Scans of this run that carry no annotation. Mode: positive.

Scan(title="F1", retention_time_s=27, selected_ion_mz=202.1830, mz=[84.086, 102.096, 132.963, 138.969, 140.965, 150.959, 156.978, 158.974, 161.005, 166.962, 168.967, 174.988, 175.988, 176.985, 177.982, 178.981, 184.971, 194.993, 202.184], intensity=[71, 375, 52, 181, 162, 46, 158, 393, 48, 51, 78, 585, 49, 1000, 49, 58, 189, 413, 171])

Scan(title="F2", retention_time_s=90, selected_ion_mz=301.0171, mz=[107.067, 108.073, 158.079, 169.064, 170.069, 185.086, 186.093, 186.926, 187.095, 194.911, 204.034, 212.921, 221.062, 222.065, 223.058, 230.933, 242.917, 248.943, 249.934, 250.941, 256.901, 261.911, 266.954], intensity=[67, 242, 45, 44, 42, 415, 1000, 39, 115, 51, 105, 164, 489, 43, 156, 272, 45, 263, 38, 48, 42, 67, 177])

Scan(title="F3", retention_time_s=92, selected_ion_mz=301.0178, mz=[84.965, 107.064, 108.073, 169.066, 185.085, 186.092, 187.095, 194.912, 204.035, 212.923, 219.047, 221.061, 222.061, 223.055, 230.932, 242.930, 248.944, 249.942, 260.918, 263.911, 266.951, 269.917, 290.910], intensity=[66, 115, 189, 58, 473, 1000, 96, 104, 195, 111, 62, 732, 58, 104, 122, 53, 214, 58, 77, 68, 268, 75, 48])

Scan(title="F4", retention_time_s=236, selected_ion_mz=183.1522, mz=[72.087, 97.975, 113.968, 131.979, 133.984, 140.963, 142.990, 156.979, 158.974, 158.999, 170.965, 174.986, 176.984], intensity=[1000, 89, 82, 81, 74, 51, 125, 121, 72, 65, 49, 216, 340])

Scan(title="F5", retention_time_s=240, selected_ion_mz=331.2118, mz=[242.911, 260.922, 269.923, 270.923, 329.193, 331.209], intensity=[55, 100, 61, 53, 126, 1000])

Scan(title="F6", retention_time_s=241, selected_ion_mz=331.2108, mz=[260.919, 269.925, 270.929, 278.935, 290.900, 299.906, 329.196, 331.211], intensity=[127, 63, 52, 40, 51, 48, 151, 1000])

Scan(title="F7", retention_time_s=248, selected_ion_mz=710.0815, mz=[70.072, 84.052, 84.085, 86.103, 88.044, 102.061, 104.059, 106.055, 110.075, 129.106, 130.108, 139.092, 157.101, 183.156, 209.099, 212.152, 213.090, 216.139, 222.127, 226.119, 240.135, 244.133, 245.137, 258.112, 344.134, 351.166, 369.181, 415.167, 424.222, 544.224, 585.254, 586.274], intensity=[72, 80, 234, 93, 66, 138, 62, 135, 54, 1000, 92, 84, 57, 85, 63, 60, 208, 85, 62, 185, 188, 95, 58, 54, 63, 60, 56, 66, 71, 67, 93, 74])

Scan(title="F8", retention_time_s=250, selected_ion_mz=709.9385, mz=[70.070, 84.050, 84.086, 86.102, 102.061, 104.057, 106.056, 129.106, 157.103, 183.154, 185.094, 195.116, 203.107, 213.094, 216.140, 217.088, 219.083, 222.127, 226.119, 227.069, 231.101, 240.100, 240.136, 244.128, 313.190, 341.182, 344.126, 355.173, 415.159, 442.234, 544.212, 568.279, 585.249, 619.306, 628.372, 655.750], intensity=[73, 71, 291, 75, 118, 57, 119, 1000, 54, 63, 121, 88, 63, 79, 68, 65, 58, 82, 231, 97, 63, 98, 133, 99, 100, 61, 99, 63, 63, 69, 65, 65, 95, 58, 56, 90])

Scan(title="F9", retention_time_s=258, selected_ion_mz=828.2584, mz=[70.071, 84.050, 84.086, 86.101, 88.045, 101.073, 102.061, 129.107, 130.107, 173.135, 183.152, 185.095, 187.078, 203.104, 208.105, 211.147, 213.091, 216.142, 217.088, 226.123, 240.099, 240.136, 244.130, 258.149, 313.190, 344.128, 373.171, 415.170, 514.260, 543.279, 544.206, 585.252, 745.386, 773.645, 774.149, 825.971], intensity=[58, 50, 153, 110, 54, 46, 96, 1000, 88, 62, 104, 104, 57, 49, 54, 68, 118, 58, 146, 193, 56, 198, 121, 81, 149, 79, 64, 49, 57, 50, 65, 61, 84, 58, 58, 137])

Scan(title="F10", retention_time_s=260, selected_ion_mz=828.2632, mz=[70.070, 84.051, 84.088, 102.060, 106.054, 129.106, 130.108, 159.081, 183.155, 187.074, 199.113, 209.098, 213.090, 216.140, 217.089, 226.122, 240.103, 240.141, 243.129, 244.132, 245.134, 247.076, 258.110, 258.146, 274.107, 313.188, 344.127, 355.162, 386.207, 491.220, 544.201, 585.255, 745.628, 774.137, 825.984, 828.263], intensity=[86, 52, 159, 115, 68, 1000, 70, 57, 117, 74, 48, 79, 182, 87, 79, 252, 65, 202, 47, 178, 51, 56, 70, 51, 47, 86, 100, 63, 85, 63, 53, 55, 47, 46, 50, 106])

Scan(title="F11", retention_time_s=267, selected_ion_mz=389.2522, mz=[260.919, 336.918, 346.910, 364.918, 387.235, 389.253], intensity=[32, 85, 41, 30, 106, 1000])

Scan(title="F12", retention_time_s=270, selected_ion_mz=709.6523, mz=[70.072, 84.050, 84.087, 86.103, 102.061, 104.057, 106.054, 110.075, 129.106, 130.109, 183.152, 184.110, 185.093, 205.100, 209.093, 213.092, 216.137, 217.087, 219.085, 226.123, 240.102, 240.135, 244.133, 258.114, 258.148, 313.189, 327.166, 344.124, 355.175, 373.182, 442.226, 525.269, 544.199, 585.250, 655.760, 656.366], intensity=[48, 110, 244, 66, 119, 58, 164, 44, 1000, 91, 72, 60, 84, 51, 47, 178, 72, 48, 47, 194, 53, 211, 92, 48, 43, 97, 43, 50, 42, 46, 77, 45, 67, 69, 62, 55])

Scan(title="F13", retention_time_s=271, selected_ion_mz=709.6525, mz=[70.071, 84.050, 84.086, 86.103, 101.076, 102.059, 104.058, 106.055, 129.068, 129.107, 130.053, 183.150, 185.095, 187.073, 195.115, 202.123, 213.089, 216.138, 217.085, 222.126, 226.119, 240.138, 244.132, 247.077, 258.112, 313.190, 344.127, 345.128, 355.164, 368.189, 442.229, 515.239, 544.213, 585.246, 635.332, 655.956], intensity=[61, 119, 177, 101, 61, 92, 57, 57, 56, 1000, 46, 42, 43, 64, 43, 48, 100, 77, 66, 43, 192, 123, 92, 46, 76, 86, 65, 41, 83, 42, 42, 45, 77, 135, 38, 40])

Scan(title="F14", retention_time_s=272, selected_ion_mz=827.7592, mz=[84.051, 84.087, 86.103, 102.059, 104.053, 106.055, 115.091, 129.106, 130.110, 139.091, 183.151, 187.069, 187.146, 198.122, 211.147, 213.092, 217.083, 226.121, 230.115, 240.138, 244.135, 258.145, 313.189, 318.114, 325.191, 337.150, 373.164, 552.268, 585.246, 587.267, 589.234, 685.851, 748.342, 769.384, 774.149, 822.390], intensity=[52, 203, 137, 80, 39, 44, 48, 1000, 86, 43, 59, 53, 43, 40, 68, 57, 51, 198, 41, 147, 159, 51, 120, 53, 40, 41, 46, 41, 49, 40, 43, 49, 47, 55, 58, 46])

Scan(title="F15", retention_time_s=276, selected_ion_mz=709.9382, mz=[70.074, 84.049, 84.086, 86.102, 101.076, 102.059, 104.059, 106.054, 120.086, 129.106, 130.110, 152.148, 183.156, 185.096, 187.075, 213.086, 216.137, 217.083, 226.119, 240.138, 241.138, 244.132, 258.109, 258.146, 313.192, 344.128, 355.157, 391.197, 415.165, 514.265, 525.267, 543.282, 544.210, 585.243, 655.750, 656.151], intensity=[45, 85, 240, 88, 50, 122, 41, 81, 52, 1000, 76, 36, 57, 48, 51, 61, 70, 91, 121, 125, 37, 110, 72, 60, 66, 72, 46, 39, 47, 42, 62, 44, 74, 59, 44, 41])

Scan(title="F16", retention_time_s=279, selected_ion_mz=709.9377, mz=[70.072, 84.050, 84.086, 86.101, 102.060, 104.057, 106.054, 120.087, 129.107, 130.055, 183.152, 187.072, 195.113, 209.092, 211.146, 212.106, 213.091, 216.136, 217.087, 222.126, 226.121, 230.121, 240.102, 240.136, 244.134, 258.113, 313.187, 332.133, 337.154, 344.129, 442.229, 543.278, 544.213, 585.248, 655.951, 656.358], intensity=[96, 134, 213, 78, 123, 62, 106, 53, 1000, 39, 64, 44, 49, 65, 41, 44, 187, 57, 52, 45, 161, 42, 52, 184, 129, 45, 107, 43, 40, 39, 39, 46, 76, 77, 69, 44])

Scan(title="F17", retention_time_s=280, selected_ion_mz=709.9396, mz=[70.073, 84.050, 84.086, 86.101, 101.076, 102.059, 106.055, 120.086, 129.107, 130.053, 130.110, 172.115, 183.150, 185.096, 185.132, 201.090, 208.109, 209.095, 213.089, 215.144, 216.138, 217.083, 226.122, 240.140, 244.132, 258.108, 313.188, 344.127, 355.163, 373.170, 391.201, 415.157, 442.231, 543.280, 544.208, 585.253], intensity=[81, 144, 255, 118, 76, 134, 145, 57, 1000, 42, 69, 43, 107, 110, 41, 43, 43, 61, 110, 46, 71, 119, 219, 164, 152, 46, 76, 64, 73, 51, 44, 53, 86, 44, 72, 95])

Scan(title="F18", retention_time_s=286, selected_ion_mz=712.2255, mz=[70.072, 84.050, 84.087, 85.091, 86.101, 102.059, 106.054, 129.106, 130.052, 130.109, 159.078, 167.120, 183.151, 185.094, 187.073, 187.145, 195.080, 195.114, 213.089, 216.138, 217.084, 219.081, 226.121, 240.138, 243.136, 244.132, 313.189, 344.133, 415.171, 442.228, 525.270, 544.208, 585.254, 586.254, 628.367, 656.355], intensity=[80, 129, 163, 36, 47, 102, 128, 1000, 48, 89, 41, 43, 81, 52, 57, 45, 40, 52, 112, 48, 101, 38, 153, 167, 43, 92, 77, 38, 33, 77, 34, 76, 63, 47, 34, 40])

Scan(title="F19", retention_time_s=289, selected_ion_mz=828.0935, mz=[70.072, 84.050, 84.086, 86.101, 101.075, 102.061, 106.056, 129.106, 130.110, 167.121, 183.149, 195.083, 199.108, 209.094, 211.148, 213.092, 214.098, 217.088, 226.120, 227.116, 240.138, 243.141, 244.133, 313.189, 325.191, 344.129, 355.165, 372.184, 373.175, 424.216, 491.203, 585.252, 619.304, 769.641, 777.407, 825.961], intensity=[110, 72, 135, 90, 96, 89, 85, 1000, 89, 60, 70, 59, 60, 62, 86, 130, 63, 69, 176, 60, 163, 68, 205, 131, 75, 117, 113, 59, 103, 58, 57, 76, 69, 58, 58, 68])

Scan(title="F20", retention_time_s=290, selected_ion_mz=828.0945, mz=[84.086, 86.102, 102.060, 104.058, 106.056, 129.106, 130.055, 130.109, 183.150, 184.112, 185.094, 209.094, 211.146, 213.092, 215.144, 216.135, 217.084, 226.121, 240.098, 240.137, 244.133, 258.108, 258.147, 313.188, 325.190, 344.125, 355.162, 373.175, 424.222, 442.230, 525.267, 543.274, 544.214, 657.373, 825.961, 828.098], intensity=[254, 125, 130, 76, 89, 1000, 65, 56, 124, 89, 71, 76, 59, 113, 102, 97, 84, 201, 63, 162, 134, 83, 59, 121, 86, 117, 50, 67, 59, 59, 61, 81, 78, 56, 75, 62])

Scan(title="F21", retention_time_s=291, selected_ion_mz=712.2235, mz=[70.071, 84.050, 84.086, 86.104, 101.076, 102.059, 104.059, 106.055, 129.106, 130.053, 183.151, 184.110, 185.094, 195.079, 195.119, 199.075, 209.099, 213.090, 216.135, 217.082, 217.139, 222.128, 226.124, 227.069, 240.136, 244.132, 258.109, 258.151, 313.189, 341.183, 344.126, 442.229, 514.264, 543.277, 585.250, 656.354], intensity=[129, 115, 234, 55, 125, 205, 83, 136, 1000, 79, 75, 49, 93, 51, 65, 57, 69, 165, 57, 78, 52, 55, 233, 45, 177, 197, 48, 64, 90, 75, 73, 56, 68, 88, 115, 57])

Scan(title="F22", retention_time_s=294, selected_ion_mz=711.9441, mz=[70.073, 84.050, 84.087, 86.102, 102.060, 104.058, 106.054, 129.107, 130.055, 130.108, 183.153, 185.094, 187.077, 195.079, 202.121, 211.111, 211.147, 213.092, 213.127, 216.140, 217.085, 226.125, 240.101, 240.137, 244.132, 258.147, 313.189, 344.134, 373.173, 386.204, 442.225, 470.226, 544.201, 585.252, 619.303, 655.964], intensity=[72, 83, 285, 100, 172, 56, 132, 1000, 67, 43, 105, 69, 56, 64, 52, 40, 62, 141, 40, 62, 147, 110, 67, 123, 148, 54, 45, 75, 41, 61, 44, 44, 43, 76, 52, 39])

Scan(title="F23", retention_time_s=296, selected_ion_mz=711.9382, mz=[70.072, 84.050, 84.086, 86.102, 102.061, 106.055, 129.106, 130.110, 141.107, 183.153, 184.113, 185.093, 195.119, 198.124, 213.090, 216.137, 217.084, 226.122, 227.070, 240.101, 240.137, 244.129, 258.113, 313.186, 323.176, 344.127, 355.167, 368.194, 415.166, 442.235, 514.272, 525.262, 543.271, 585.252, 601.292, 655.748], intensity=[51, 98, 213, 104, 148, 185, 1000, 72, 45, 60, 40, 68, 38, 74, 161, 48, 65, 132, 42, 48, 133, 152, 50, 62, 37, 98, 39, 39, 53, 56, 45, 41, 36, 75, 41, 41])

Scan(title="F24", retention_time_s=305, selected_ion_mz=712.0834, mz=[70.070, 84.050, 84.087, 86.103, 101.073, 102.058, 106.054, 120.084, 129.106, 130.054, 130.108, 139.092, 159.079, 183.153, 185.096, 187.076, 199.077, 200.106, 201.090, 208.115, 209.092, 213.089, 215.142, 216.141, 217.082, 226.120, 230.115, 240.135, 244.132, 274.103, 313.186, 344.128, 355.166, 442.232, 585.254, 655.748], intensity=[143, 133, 337, 140, 95, 147, 207, 72, 1000, 108, 85, 74, 58, 123, 116, 58, 71, 57, 63, 65, 72, 161, 60, 135, 112, 201, 63, 119, 215, 64, 93, 121, 89, 69, 143, 103])

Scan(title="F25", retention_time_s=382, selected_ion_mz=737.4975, mz=[184.078, 737.504], intensity=[32, 1000])

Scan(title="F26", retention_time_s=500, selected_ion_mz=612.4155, mz=[612.414, 612.830, 612.915], intensity=[1000, 42, 570])

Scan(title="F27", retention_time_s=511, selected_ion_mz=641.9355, mz=[117.098, 641.940], intensity=[63, 1000])

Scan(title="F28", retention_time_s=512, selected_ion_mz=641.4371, mz=[641.435], intensity=[1000])

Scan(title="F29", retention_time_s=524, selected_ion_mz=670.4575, mz=[81.040, 117.096, 175.137, 670.460], intensity=[45, 66, 57, 1000])

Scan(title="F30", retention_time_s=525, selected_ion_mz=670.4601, mz=[117.095, 670.459], intensity=[42, 1000])

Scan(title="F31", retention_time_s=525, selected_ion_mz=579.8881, mz=[87.050, 378.084, 559.364], intensity=[1000, 382, 764])

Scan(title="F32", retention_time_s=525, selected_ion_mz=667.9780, mz=[117.094, 157.105, 175.136], intensity=[685, 636, 1000])

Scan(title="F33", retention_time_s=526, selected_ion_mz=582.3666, mz=[87.048, 559.366, 559.868, 582.368], intensity=[112, 98, 65, 1000])

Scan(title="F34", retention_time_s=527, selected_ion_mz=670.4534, mz=[117.096, 175.135, 670.453], intensity=[72, 52, 1000])

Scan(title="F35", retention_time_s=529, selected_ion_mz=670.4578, mz=[669.448, 669.952, 670.458], intensity=[179, 216, 1000])

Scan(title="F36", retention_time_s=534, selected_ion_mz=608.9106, mz=[87.050, 588.384], intensity=[1000, 270])

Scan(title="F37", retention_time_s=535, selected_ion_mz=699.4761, mz=[117.096, 157.109, 699.478], intensity=[125, 38, 1000])

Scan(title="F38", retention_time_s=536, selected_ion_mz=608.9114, mz=[87.051, 203.133, 588.392, 588.885], intensity=[1000, 226, 487, 281])

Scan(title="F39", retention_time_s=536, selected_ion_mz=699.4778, mz=[117.094, 233.180, 389.249, 699.477], intensity=[42, 35, 34, 1000])

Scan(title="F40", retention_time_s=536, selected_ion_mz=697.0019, mz=[117.095, 175.138], intensity=[1000, 580])

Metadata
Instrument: impact
Method: LC-MS C18 positive ESI, maXis Impact
Run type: blank
Repository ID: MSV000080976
